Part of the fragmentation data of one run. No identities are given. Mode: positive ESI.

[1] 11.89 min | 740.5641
strong (>30%): 184.073 740.562
medium (5-30%): 86.096 146.978 185.075 186.076 597.484 605.556 736.572 737.570 738.510
weak (<5%): 164.008 186.053 598.484

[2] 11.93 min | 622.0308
strong (>30%): 622.030
medium (5-30%): 117.092 132.152 170.982 204.155 267.946 331.950 398.982 476.010 540.009 605.452 619.367 619.450 620.361

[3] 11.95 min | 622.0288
strong (>30%): 622.031
medium (5-30%): 99.064 125.003 135.118 160.110 198.020 233.177 287.150 289.929 413.977 457.976 540.003 619.368 620.381

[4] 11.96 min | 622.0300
strong (>30%): 619.367 622.032
medium (5-30%): 99.077 175.132 182.974 233.177 242.944 269.934 274.933 390.958 561.981 592.361 619.490 620.368

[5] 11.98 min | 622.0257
strong (>30%): 619.365 622.027
medium (5-30%): 87.041 117.091 172.137 282.305 351.958 619.414 620.330 620.375 620.429
weak (<5%): 145.997 232.170 619.591

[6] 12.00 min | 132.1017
strong (>30%): 86.096 97.007 111.021 132.104
medium (5-30%): 74.937 87.099 88.001 100.013 107.014 112.018 114.093 119.022 120.024 121.968

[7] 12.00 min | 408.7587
strong (>30%): 140.984 163.020 174.993 184.074 185.082 189.005 199.025 217.032 228.942 258.004 264.269 337.167 357.195 385.757

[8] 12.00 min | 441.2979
strong (>30%): 441.300
medium (5-30%): 86.095 184.073 189.007 191.004 199.027 233.050 258.007 267.269 314.035 340.190 341.202 399.790 424.271

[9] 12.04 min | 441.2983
strong (>30%): 441.300
medium (5-30%): 86.097 185.010 189.015 200.929 204.935 211.026 225.083 232.949 233.054 243.076 258.088 330.736 402.756

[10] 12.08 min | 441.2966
strong (>30%): 441.295
medium (5-30%): 86.096 140.985 145.018 189.010 213.950 217.031 240.096 249.049 276.164 315.156 357.175 359.222 374.050

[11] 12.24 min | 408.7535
strong (>30%): 184.072 337.165 338.166
medium (5-30%): 145.016 174.998 189.004 199.025 215.178 220.077 241.073 244.261 339.185 341.176 377.124

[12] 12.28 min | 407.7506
strong (>30%): 86.095 155.002 163.015 171.011 181.025 181.048 184.072 221.769 337.168 339.161 357.195 387.249 399.853 405.181

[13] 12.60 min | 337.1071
strong (>30%): 337.105
medium (5-30%): 115.967 185.014 239.054 335.145 335.179 335.218

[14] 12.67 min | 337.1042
strong (>30%): 337.109
medium (5-30%): 116.970 123.041 157.105 164.131 178.103 247.150 278.194 289.175 298.102 317.149

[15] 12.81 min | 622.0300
strong (>30%): 619.369 620.372 622.029
medium (5-30%): 203.129 227.998 245.928 286.938 351.963 393.977 413.977 455.985 618.591 619.434 619.897

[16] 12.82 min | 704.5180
strong (>30%): 184.075 701.436
medium (5-30%): 702.428 704.521
weak (<5%): 86.096 125.001 185.072 701.565

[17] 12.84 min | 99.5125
strong (>30%): 84.308 88.006 88.503 97.010 98.012 99.511

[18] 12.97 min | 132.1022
strong (>30%): 86.097 97.008 111.020 115.962 132.101
medium (5-30%): 89.003 92.907 109.018 111.140 121.965 123.964

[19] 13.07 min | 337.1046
strong (>30%): 337.108
medium (5-30%): 81.069 117.067 135.014 209.190 223.207 289.147 317.135 325.065 335.196 335.240

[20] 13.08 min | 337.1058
strong (>30%): 337.103
medium (5-30%): 107.963 128.107 137.056 151.098 154.998 189.009 195.118 206.924 218.134 264.267 321.313 335.280 335.299

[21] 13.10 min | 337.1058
strong (>30%): 337.107
medium (5-30%): 125.024 195.958 197.005 199.153 218.157 250.062 279.127 291.124 303.083 308.860 309.127 311.995 325.239

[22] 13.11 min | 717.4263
strong (>30%): 184.072 497.282 717.426
medium (5-30%): 87.043 151.110 193.162 200.117 287.184 385.150 441.222 498.279 499.281 577.512 578.515

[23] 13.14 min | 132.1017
strong (>30%): 86.096 106.016 111.021 115.963 132.104
medium (5-30%): 78.999 87.098 97.010 98.026 109.018 120.026

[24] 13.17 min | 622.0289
strong (>30%): 619.361 622.029
medium (5-30%): 87.045 193.776 241.947 252.166 269.937 273.174 413.975 475.989 573.354 619.525 620.376 620.419

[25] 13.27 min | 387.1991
strong (>30%): 385.255 387.202
medium (5-30%): 80.952 85.109 115.964 177.091 183.059 220.043 283.157 299.046 300.983 341.194 384.724 385.299

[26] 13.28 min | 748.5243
strong (>30%): 184.073 364.263 385.271 605.553 746.604 748.528
medium (5-30%): 266.286 386.278 604.533 606.551 607.512 744.837 745.555 746.514

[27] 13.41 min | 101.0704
strong (>30%): 101.070
medium (5-30%): 88.997 96.930

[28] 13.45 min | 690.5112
strong (>30%): 549.487 550.492 690.508
medium (5-30%): 184.076 219.215 280.266 311.256 549.416 551.491 647.362 648.373 687.141 687.439
weak (<5%): 686.448

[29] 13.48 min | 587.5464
strong (>30%): 587.548
weak (<5%): 229.008 264.190 313.005 325.906 438.694 474.314 530.379 554.358 584.084 584.410 584.561 584.742 585.070

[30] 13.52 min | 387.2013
strong (>30%): 385.252 387.199
medium (5-30%): 149.024 278.301 341.192 342.200 345.891 384.134
weak (<5%): 168.085 168.146 257.195 338.305 361.971 385.207

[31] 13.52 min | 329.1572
strong (>30%): 329.158
medium (5-30%): 205.883 222.853 225.113 237.902 241.842 252.909 263.890 269.218 281.899 286.908 310.318 327.214 327.382

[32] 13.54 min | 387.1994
strong (>30%): 385.253 387.200
medium (5-30%): 134.999 143.015 202.993 250.963 263.821 275.208 287.122 325.219 329.157 338.345 341.192 364.293

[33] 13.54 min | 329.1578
strong (>30%): 329.161
medium (5-30%): 117.962 159.984 212.881 240.874 245.861 253.909 262.891 263.891 269.146 281.902 282.278 283.149 286.319

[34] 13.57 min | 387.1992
strong (>30%): 385.254 387.196
medium (5-30%): 82.943 136.062 225.126 322.993 330.331 341.198 343.199 379.842 385.136 385.185 385.221 385.294

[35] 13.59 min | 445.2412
strong (>30%): 445.237
medium (5-30%): 156.118 159.163 189.014 205.104 218.191 221.114 237.150 399.238 419.973 426.316 443.252 443.295 443.328

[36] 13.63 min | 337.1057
strong (>30%): 337.108
medium (5-30%): 115.964 123.044 190.907 278.216 291.251 315.893 334.960 335.209
weak (<5%): 80.948 193.072 272.035 273.998

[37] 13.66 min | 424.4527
strong (>30%): 424.453
weak (<5%): 97.098 147.006 169.107 173.010 186.192 200.203 201.204 256.263 281.132 318.858 364.243 382.753 422.942

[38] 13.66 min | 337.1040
strong (>30%): 337.103
medium (5-30%): 80.946 189.070 195.843 198.061 242.023 257.095 273.043 277.226 278.186 293.994 295.096 295.314 335.216

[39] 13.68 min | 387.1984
strong (>30%): 385.256 387.199
medium (5-30%): 135.982 287.138 316.969 339.343 341.114 341.194 347.243 367.298 381.806
weak (<5%): 275.099 293.197 305.228

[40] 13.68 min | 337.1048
strong (>30%): 337.103
medium (5-30%): 83.014 102.969 153.991 173.060 217.970 248.169 252.871 261.254 276.954 291.258 333.255 335.123 335.182

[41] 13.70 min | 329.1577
strong (>30%): 329.158
medium (5-30%): 99.912 158.965 227.880 235.895 248.908 262.884 263.887 280.904 281.899 283.149 286.296 286.989 327.383

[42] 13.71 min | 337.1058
strong (>30%): 337.101
medium (5-30%): 83.084 84.082 98.994 137.132 155.000 161.060 222.976 291.261 293.989 335.221 335.306
weak (<5%): 100.076 123.076

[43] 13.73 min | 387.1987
strong (>30%): 387.197
medium (5-30%): 83.088 117.958 317.220 385.253 385.296
weak (<5%): 118.957 322.323 339.317 344.844 353.826 370.277 385.122 385.144

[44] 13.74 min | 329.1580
strong (>30%): 263.892 329.156
medium (5-30%): 90.976 123.153 135.000 159.970 160.916 227.077 279.909 281.901 282.819 283.890 310.309 327.209

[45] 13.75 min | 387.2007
strong (>30%): 385.261 387.200
medium (5-30%): 80.946 90.975 150.975 158.990 192.177 216.924 299.163 318.964 339.353 341.194 385.154 385.192

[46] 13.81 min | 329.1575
strong (>30%): 329.159
medium (5-30%): 230.870 230.890 244.122 248.863 263.888 281.880 281.904 285.005 286.306 286.909 304.929
weak (<5%): 245.886 282.272

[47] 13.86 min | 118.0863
strong (>30%): 118.085
medium (5-30%): 101.058
weak (<5%): 100.040

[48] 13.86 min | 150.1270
strong (>30%): 150.126
medium (5-30%): 82.944 90.977 110.057 118.969
weak (<5%): 91.052

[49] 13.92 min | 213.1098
strong (>30%): 130.086 213.110

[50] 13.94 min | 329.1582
strong (>30%): 329.155
medium (5-30%): 82.942 90.976 119.958 120.968 158.967 215.861 235.894 237.885 244.881 245.888 263.964 281.903 322.078

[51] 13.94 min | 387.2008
strong (>30%): 385.254 387.198
medium (5-30%): 239.241 252.984 341.196
weak (<5%): 148.931 208.903 216.924 221.003 236.999 295.844 317.219 368.265 383.382

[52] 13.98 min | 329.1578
strong (>30%): 329.156
medium (5-30%): 90.976 135.003 158.962 161.130 235.900 239.088 256.863 262.891 263.886 282.894 284.149 284.782 287.147

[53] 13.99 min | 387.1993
strong (>30%): 385.256 387.199
medium (5-30%): 80.947 162.998 175.924 259.103 283.158 322.875 334.367 341.190 342.181 384.674 385.205 385.291

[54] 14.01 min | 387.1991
strong (>30%): 385.256 387.200
medium (5-30%): 82.949 158.963 165.000 345.001 385.295
weak (<5%): 127.145 184.890 196.102 216.919 307.318 327.194 341.102

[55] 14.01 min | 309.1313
strong (>30%): 309.134
medium (5-30%): 80.947 82.945 112.118 140.904 142.901 157.083 175.040 190.905 238.122 251.032 279.873 307.163 307.218

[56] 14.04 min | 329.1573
strong (>30%): 329.158
medium (5-30%): 87.035 190.906 212.879 216.927 235.896 238.880 244.885 260.938 263.887 267.154 281.911 283.961 290.973

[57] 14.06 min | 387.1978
strong (>30%): 385.258 387.200
medium (5-30%): 216.910 339.340 341.197
weak (<5%): 80.947 107.965 121.863 172.030 218.847 232.208 269.968 272.901 322.025

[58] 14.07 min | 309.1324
strong (>30%): 309.131
medium (5-30%): 80.948 90.975 140.885 140.980 193.049 193.199 260.950 261.861 264.126 269.000 270.274 307.118

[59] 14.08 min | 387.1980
strong (>30%): 385.258 387.199
medium (5-30%): 80.947 218.919 295.177
weak (<5%): 90.978 115.969 116.971 162.994 220.866 270.977 338.012 339.352 341.190

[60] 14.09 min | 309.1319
strong (>30%): 309.130
medium (5-30%): 82.943 90.976 170.048 174.019 179.057 184.980 190.909 212.236 268.990 270.865 307.186

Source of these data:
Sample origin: Mus musculus
Mass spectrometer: maXis
Study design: Metabolomics of a mouse model of autism induced by maternal immune stimulation (poly I:C) in pregnant mice, with offspring or dams carrying or not Streptococcus colonization. Many tissues and biofluids (feces, brain, liver, placenta, intestine, serum, urine) were sampled.
Material: fetal intestine
Treatment: poly I:C, Streptococcus
Data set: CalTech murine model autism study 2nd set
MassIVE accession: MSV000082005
